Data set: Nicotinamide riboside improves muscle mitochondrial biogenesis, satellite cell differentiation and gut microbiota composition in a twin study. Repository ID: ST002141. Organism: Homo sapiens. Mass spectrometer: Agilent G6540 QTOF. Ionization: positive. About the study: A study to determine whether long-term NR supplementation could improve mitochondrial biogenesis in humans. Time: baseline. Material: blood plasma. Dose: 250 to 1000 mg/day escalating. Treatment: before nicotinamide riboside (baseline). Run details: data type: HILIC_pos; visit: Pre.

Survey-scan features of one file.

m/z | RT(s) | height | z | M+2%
556.446 | 392 | 6.6e2 | - | -
149.023 | 392 | 5.5e2 | - | -
203.064 | 392 | 3.9e2 | - | -
494.069 | 392 | 5.2e2 | - | -
658.506 | 392 | 4.9e2 | - | -
158.091 | 392 | 4.5e2 | - | -
113.071 | 393 | 1.8e3 | - | -
544.094 | 393 | 1.8e3 | - | -
521.104 | 393 | 1.7e3 | - | -
868.121 | 393 | 1.4e3 | - | -
70.065 | 393 | 1.3e3 | - | -
867.114 | 393 | 1.2e3 | - | -
543.085 | 393 | 9.2e2 | - | -
889.097 | 393 | 7.9e2 | - | -
890.102 | 393 | 7.5e2 | - | -
139.050 | 393 | 4.3e2 | - | -
264.118 | 394 | 1.3e3 | - | -
382.991 | 394 | 6.1e2 | - | -
115.087 | 394 | 5.9e2 | - | -
116.071 | 394 | 5.4e2 | - | -
363.311 | 394 | 3.9e2 | - | -
664.456 | 394 | 6.6e2 | - | -
146.081 | 394 | 6.3e2 | - | -
219.096 | 394 | 6.1e2 | - | -
213.195 | 394 | 4.9e2 | - | -
164.094 | 395 | 6.7e2 | - | -
199.128 | 395 | 6.2e2 | - | -
513.419 | 395 | 4.2e2 | - | -
488.946 | 395 | 3.9e2 | - | -
114.055 | 395 | 6.3e2 | - | -
243.289 | 395 | 6.3e2 | - | -
758.968 | 395 | 6.1e2 | - | -
125.986 | 395 | 5.4e2 | - | -
244.194 | 396 | 6.3e2 | - | -
367.991 | 397 | 2.0e3 | - | -
123.085 | 397 | 1.2e3 | - | -
389.973 | 397 | 8.3e2 | - | -
497.425 | 397 | 4.3e2 | - | -
425.370 | 397 | 3.9e2 | - | -
130.159 | 397 | 1.8e3 | - | -
229.198 | 397 | 6.6e2 | - | -
226.178 | 397 | 6.5e2 | - | -
707.491 | 397 | 5.0e2 | - | -
390.981 | 398 | 9.1e2 | - | -
276.194 | 398 | 8.1e2 | - | -
571.460 | 398 | 6.4e2 | - | -
351.331 | 398 | 4.1e2 | - | -
322.287 | 398 | 3.8e2 | - | -
136.111 | 398 | 1.0e3 | - | -
193.143 | 398 | 7.6e2 | - | -
90.935 | 398 | 5.6e2 | - | -
279.158 | 398 | 4.5e2 | - | -
243.208 | 398 | 3.8e2 | - | -
171.076 | 399 | 4.3e2 | - | -
141.958 | 400 | 6.8e2 | - | -
395.355 | 400 | 6.1e2 | - | -
237.233 | 400 | 5.5e2 | - | -
453.396 | 400 | 4.5e2 | - | -
208.134 | 400 | 4.4e2 | - | -
272.231 | 400 | 4.9e2 | - | -
409.373 | 400 | 4.7e2 | - | -
768.940 | 400 | 4.3e2 | - | -
150.112 | 400 | 4.3e2 | - | -
378.323 | 400 | 4.2e2 | - | -
180.085 | 400 | 4.0e2 | - | -
336.315 | 401 | 6.7e2 | - | -
165.111 | 401 | 5.3e2 | - | -
740.999 | 401 | 5.0e2 | - | -
724.982 | 401 | 4.8e2 | - | -
628.499 | 401 | 4.1e2 | - | -
395.996 | 401 | 4.0e2 | - | -
223.989 | 401 | 8.4e2 | - | -
747.965 | 401 | 4.4e2 | - | -
168.123 | 402 | 9.1e2 | - | -
153.139 | 402 | 5.7e2 | - | -
398.979 | 402 | 5.2e2 | - | -
748.967 | 402 | 4.5e2 | - | -
340.351 | 403 | 5.1e2 | - | -
385.350 | 403 | 4.6e2 | - | -
325.200 | 403 | 4.3e2 | - | -
225.131 | 403 | 7.1e2 | - | -
708.506 | 403 | 5.7e2 | - | -
157.133 | 403 | 4.2e2 | - | -
244.191 | 404 | 1.1e3 | - | -
428.337 | 404 | 6.0e2 | - | -
199.132 | 404 | 4.8e2 | - | -
384.402 | 404 | 4.4e2 | - | -
372.346 | 404 | 4.1e2 | - | -
513.419 | 404 | 4.0e2 | - | -
312.326 | 405 | 4.9e2 | - | -
189.087 | 405 | 4.8e2 | - | -
563.089 | 405 | 4.7e2 | - | -
702.537 | 405 | 3.8e2 | - | -
537.535 | 405 | 9.6e2 | - | -
183.113 | 405 | 4.1e2 | - | -
147.055 | 406 | 4.1e2 | - | -
419.998 | 406 | 8.4e2 | - | -
658.507 | 406 | 5.6e2 | - | -
131.163 | 406 | 5.1e2 | - | -
628.496 | 406 | 5.1e2 | - | -
195.185 | 406 | 4.9e2 | - | -
421.999 | 406 | 4.2e2 | - | -
239.149 | 407 | 5.1e2 | - | -
423.999 | 407 | 3.9e2 | - | -
156.111 | 407 | 3.8e2 | - | -
381.987 | 408 | 4.4e2 | - | -
185.055 | 408 | 1.1e3 | - | -
266.223 | 408 | 5.8e2 | - | -
125.986 | 408 | 5.0e2 | - | -
413.267 | 409 | 4.4e2 | - | -
336.322 | 409 | 8.0e2 | - | -
395.353 | 409 | 5.2e2 | - | -
141.066 | 409 | 4.7e2 | - | -
679.512 | 409 | 3.9e2 | - | -
189.136 | 410 | 7.8e2 | - | -
205.083 | 410 | 7.3e2 | - | -
90.935 | 410 | 5.8e2 | - | -
377.324 | 410 | 5.4e2 | - | -
137.070 | 410 | 3.9e2 | - | -
242.222 | 411 | 3.9e2 | - | -
227.170 | 411 | 6.9e2 | - | -
114.055 | 411 | 5.6e2 | - | -
428.384 | 411 | 5.2e2 | - | -
175.145 | 412 | 1.9e3 | - | -
468.961 | 412 | 4.4e2 | - | -
357.249 | 412 | 6.2e2 | - | -
145.076 | 412 | 6.0e2 | - | -
746.962 | 412 | 5.2e2 | - | -
420.999 | 412 | 4.5e2 | - | -
158.963 | 412 | 4.4e2 | - | -
139.049 | 412 | 4.4e2 | - | -
222.114 | 413 | 9.6e2 | - | -
276.198 | 413 | 6.8e2 | - | -
664.457 | 413 | 6.8e2 | - | -
336.319 | 413 | 5.5e2 | - | -
485.993 | 413 | 5.3e2 | - | -
325.201 | 413 | 4.7e2 | - | -
378.325 | 413 | 3.8e2 | - | -
468.967 | 414 | 5.3e2 | - | -
490.948 | 414 | 4.3e2 | - | -
226.183 | 414 | 4.1e2 | - | -
333.298 | 414 | 4.0e2 | - | -
419.315 | 414 | 3.8e2 | - | -
453.399 | 414 | 3.8e2 | - | -
172.956 | 414 | 5.9e2 | - | -
203.065 | 414 | 5.4e2 | - | -
150.112 | 414 | 5.1e2 | - | -
377.327 | 414 | 4.4e2 | - | -
394.165 | 415 | 1.0e3 | - | -
167.013 | 415 | 5.2e2 | - | -
644.494 | 415 | 4.4e2 | - | -
469.392 | 415 | 4.4e2 | - | -
114.065 | 415 | 3.8e2 | - | -
208.136 | 416 | 4.2e2 | - | -
513.419 | 416 | 4.2e2 | - | -
585.478 | 416 | 4.0e2 | - | -
311.315 | 416 | 3.7e2 | - | -
243.288 | 416 | 4.3e2 | - | -
104.071 | 417 | 1.6e3 | - | -
570.458 | 417 | 1.1e3 | - | -
272.234 | 417 | 4.6e2 | - | -
428.384 | 417 | 3.8e2 | - | -
212.143 | 417 | 9.4e2 | - | -
210.159 | 417 | 4.8e2 | - | -
213.146 | 417 | 4.3e2 | - | -
223.217 | 417 | 3.9e2 | - | -
381.341 | 417 | 3.7e2 | - | -
395.355 | 418 | 6.3e2 | - | -
162.113 | 418 | 5.5e2 | - | -
425.369 | 418 | 4.8e2 | - | -
184.109 | 418 | 4.4e2 | - | -
524.068 | 419 | 7.6e2 | - | -
439.380 | 419 | 6.8e2 | 1 | -
111.055 | 419 | 6.2e2 | - | -
584.473 | 419 | 5.3e2 | - | -
256.001 | 419 | 5.2e2 | - | -
195.186 | 419 | 4.2e2 | - | -
217.999 | 419 | 4.1e2 | - | -
375.066 | 419 | 4.0e2 | - | -
377.323 | 419 | 3.8e2 | - | -
200.041 | 419 | 1.4e3 | - | -
502.084 | 419 | 1.0e3 | - | -
365.067 | 419 | 8.0e2 | - | -
227.173 | 419 | 7.9e2 | - | -
239.148 | 419 | 6.2e2 | - | -
161.128 | 420 | 1.7e3 | - | -
336.320 | 420 | 7.5e2 | - | -
373.066 | 420 | 6.9e2 | - | -
658.509 | 420 | 4.9e2 | - | -
245.972 | 420 | 4.2e2 | - | -
162.130 | 420 | 4.0e2 | - | -
131.162 | 420 | 3.8e2 | - | -
284.295 | 420 | 1.3e3 | - | -
83.060 | 420 | 3.7e2 | - | -
226.159 | 422 | 7.7e2 | - | -
139.048 | 422 | 4.6e2 | - | -
147.055 | 422 | 4.2e2 | - | -
109.076 | 423 | 1.0e3 | - | -
193.142 | 423 | 5.7e2 | - | -
571.465 | 423 | 5.0e2 | - | -
158.964 | 423 | 4.3e2 | - | -
126.103 | 423 | 7.8e2 | - | -
600.468 | 423 | 5.9e2 | - | -
322.285 | 423 | 5.1e2 | - | -
167.012 | 423 | 4.9e2 | - | -
351.329 | 423 | 4.0e2 | - | -
114.055 | 424 | 5.3e2 | - | -
394.353 | 425 | 2.0e3 | - | -
538.537 | 425 | 3.8e2 | - | -
556.442 | 425 | 7.5e2 | - | -
384.400 | 425 | 4.6e2 | - | -
311.316 | 425 | 4.4e2 | - | -
377.328 | 426 | 6.5e2 | - | -
276.195 | 427 | 7.3e2 | - | -
279.159 | 427 | 4.9e2 | - | -
223.990 | 427 | 4.7e2 | - | -
165.111 | 427 | 3.9e2 | - | -
186.980 | 427 | 4.6e2 | - | -
123.085 | 428 | 9.7e2 | - | -
116.071 | 428 | 8.7e2 | - | -
225.129 | 428 | 4.0e2 | - | -
288.290 | 429 | 1.3e3 | - | -
214.252 | 429 | 3.8e2 | - | -
227.173 | 430 | 6.2e2 | - | -
251.185 | 430 | 3.9e2 | - | -
243.287 | 431 | 4.3e2 | - | -
229.196 | 431 | 4.1e2 | - | -
924.015 | 431 | 3.9e2 | - | -
182.985 | 431 | 1.0e3 | - | -
199.130 | 431 | 6.1e2 | - | -
123.055 | 431 | 6.0e2 | - | -
186.982 | 431 | 4.2e2 | - | -
147.982 | 431 | 3.8e2 | - | -
675.676 | 432 | 3.9e2 | - | -
137.071 | 432 | 3.7e2 | - | -
141.959 | 433 | 8.9e2 | - | -
584.471 | 433 | 5.5e2 | - | -
174.956 | 433 | 4.3e2 | - | -
103.050 | 434 | 6.6e2 | - | -
242.224 | 434 | 5.2e2 | - | -
165.112 | 434 | 5.0e2 | - | -
226.178 | 434 | 4.7e2 | - | -
184.986 | 434 | 8.3e2 | - | -
322.285 | 434 | 5.4e2 | - | -
336.317 | 434 | 5.3e2 | - | -
413.266 | 434 | 4.1e2 | - | -
308.294 | 435 | 7.4e2 | - | -
208.133 | 435 | 6.5e2 | - | -
378.325 | 435 | 6.1e2 | - | -
203.063 | 435 | 4.8e2 | - | -
628.500 | 435 | 4.0e2 | - | -
181.171 | 435 | 4.0e2 | - | -
146.078 | 436 | 4.5e2 | - | -
571.458 | 436 | 4.0e2 | - | -
527.437 | 437 | 5.3e2 | - | -
145.077 | 437 | 4.4e2 | - | -
84.081 | 438 | 1.4e3 | - | -
129.102 | 438 | 1.1e3 | - | -
349.138 | 438 | 9.0e2 | - | -
340.348 | 438 | 5.6e2 | - | -
158.964 | 438 | 4.2e2 | - | -
492.112 | 438 | 3.9e2 | - | -
493.121 | 438 | 9.0e2 | - | -
169.094 | 438 | 7.6e2 | - | -
497.422 | 438 | 5.0e2 | - | -
658.509 | 438 | 3.8e2 | - | -
515.103 | 438 | 3.7e2 | - | -
272.234 | 439 | 5.8e2 | - | -
316.318 | 439 | 4.0e2 | - | -
237.233 | 439 | 6.6e2 | - | -
225.132 | 439 | 5.4e2 | - | -
435.322 | 440 | 8.9e2 | - | -
255.156 | 440 | 5.9e2 | - | -
70.065 | 441 | 1.0e3 | - | -
193.141 | 441 | 6.9e2 | - | -
556.445 | 441 | 5.2e2 | 1 | -
142.097 | 441 | 6.1e2 | - | -
364.339 | 441 | 5.2e2 | - | -
226.182 | 441 | 5.1e2 | - | -
210.160 | 441 | 4.9e2 | - | -
157.133 | 441 | 4.9e2 | - | -
200.166 | 441 | 4.0e2 | - | -
158.154 | 442 | 8.7e2 | - | -
312.325 | 442 | 4.9e2 | - | -
181.132 | 442 | 4.0e2 | - | -
336.323 | 442 | 7.5e2 | - | -
112.039 | 442 | 5.5e2 | - | -
384.404 | 442 | 4.9e2 | - | -
141.959 | 443 | 1.3e3 | - | -
565.568 | 443 | 4.9e2 | - | -
182.985 | 444 | 1.8e3 | - | -
212.143 | 444 | 7.6e2 | - | -
227.176 | 444 | 7.3e2 | - | -
239.082 | 444 | 4.4e2 | - | -
709.514 | 444 | 4.2e2 | - | -
413.269 | 444 | 4.1e2 | - | -
193.928 | 444 | 4.0e2 | - | -
168.122 | 444 | 5.9e2 | - | -
184.987 | 444 | 4.7e2 | - | -
244.191 | 445 | 7.9e2 | - | -
157.170 | 445 | 5.9e2 | - | -
242.223 | 445 | 4.9e2 | - | -
311.313 | 445 | 3.7e2 | - | -
571.458 | 445 | 6.1e2 | - | -
211.084 | 445 | 4.3e2 | - | -
538.536 | 445 | 4.0e2 | - | -
347.015 | 446 | 9.1e2 | - | -
527.436 | 446 | 6.6e2 | - | -
251.186 | 446 | 4.0e2 | - | -
172.956 | 447 | 9.4e2 | - | -
377.325 | 447 | 5.0e2 | - | -
143.117 | 447 | 6.6e2 | - | -
184.984 | 447 | 4.4e2 | - | -
276.119 | 448 | 1.9e3 | - | -
540.447 | 448 | 8.2e2 | - | -
199.128 | 449 | 8.2e2 | - | -
537.540 | 449 | 6.9e2 | - | -
167.013 | 449 | 6.1e2 | - | -
413.264 | 449 | 5.0e2 | - | -
679.512 | 449 | 4.1e2 | - | -
145.076 | 449 | 4.3e2 | - | -
377.328 | 449 | 4.0e2 | - | -
340.347 | 449 | 4.0e2 | - | -
439.381 | 450 | 5.7e2 | - | -
226.179 | 450 | 5.6e2 | - | -
140.960 | 450 | 5.3e2 | - | -
158.962 | 450 | 4.7e2 | - | -
229.199 | 452 | 6.3e2 | - | -
212.146 | 452 | 6.4e2 | - | -
425.364 | 452 | 4.3e2 | - | -
359.008 | 453 | 7.8e2 | - | -
143.120 | 453 | 5.2e2 | - | -
312.326 | 453 | 3.8e2 | - | -
355.011 | 453 | 1.6e3 | - | -
357.008 | 453 | 1.1e3 | - | -
226.159 | 453 | 7.5e2 | - | -
225.133 | 453 | 6.2e2 | - | -
409.370 | 453 | 3.9e2 | - | -
114.055 | 454 | 4.0e2 | - | -
364.341 | 455 | 6.7e2 | - | -
152.037 | 455 | 1.2e3 | - | -
239.016 | 455 | 1.1e3 | - | -
153.033 | 455 | 9.6e2 | - | -
307.003 | 455 | 6.5e2 | - | -
223.989 | 456 | 8.8e2 | - | -
199.130 | 456 | 7.3e2 | - | -
350.015 | 456 | 1.0e3 | - | -
197.990 | 456 | 7.1e2 | - | -
111.008 | 456 | 4.0e2 | - | -
195.027 | 456 | 3.8e2 | - | -
112.006 | 457 | 4.8e2 | - | -
210.159 | 457 | 4.8e2 | - | -
391.340 | 457 | 4.5e2 | - | -
658.512 | 457 | 3.9e2 | - | -
571.463 | 457 | 3.9e2 | - | -
157.134 | 458 | 4.9e2 | - | -
227.175 | 458 | 7.6e2 | - | -
195.185 | 458 | 5.4e2 | - | -
225.132 | 459 | 6.0e2 | - | -
316.322 | 459 | 5.0e2 | - | -
62.929 | 459 | 4.0e2 | - | -
565.564 | 460 | 6.1e2 | - | -
199.135 | 460 | 5.2e2 | - | -
279.160 | 460 | 5.2e2 | - | -
90.935 | 460 | 5.0e2 | - | -
243.288 | 460 | 6.8e2 | - | -
377.325 | 460 | 4.4e2 | - | -
371.000 | 461 | 1.3e3 | - | -
212.143 | 461 | 6.0e2 | - | -
156.077 | 461 | 5.6e2 | - | -
237.235 | 462 | 5.4e2 | - | -
142.097 | 462 | 4.3e2 | - | -
439.384 | 463 | 5.3e2 | - | -
103.050 | 463 | 4.3e2 | - | -
664.456 | 464 | 8.5e2 | - | -
437.346 | 464 | 5.3e2 | - | -
122.054 | 464 | 1.5e3 | - | -
208.133 | 464 | 6.3e2 | - | -
167.013 | 464 | 5.0e2 | - | -
193.143 | 465 | 6.5e2 | - | -
413.264 | 465 | 4.5e2 | - | -
170.092 | 465 | 4.1e2 | - | -
227.174 | 466 | 7.5e2 | - | -
311.313 | 466 | 4.2e2 | - | -
496.419 | 467 | 8.5e2 | - | -
147.055 | 468 | 4.7e2 | - | -
322.288 | 468 | 3.8e2 | - | -
272.234 | 469 | 4.9e2 | - | -
346.011 | 469 | 3.9e2 | - | -
203.064 | 470 | 4.9e2 | - | -
166.122 | 471 | 4.6e2 | - | -
123.055 | 471 | 6.9e2 | - | -
125.986 | 472 | 6.3e2 | - | -
90.935 | 472 | 4.1e2 | - | -
571.458 | 472 | 3.9e2 | - | -
167.012 | 472 | 5.8e2 | - | -
112.039 | 472 | 5.5e2 | - | -
239.148 | 472 | 4.3e2 | - | -
143.118 | 472 | 4.3e2 | - | -
156.112 | 472 | 4.3e2 | - | -
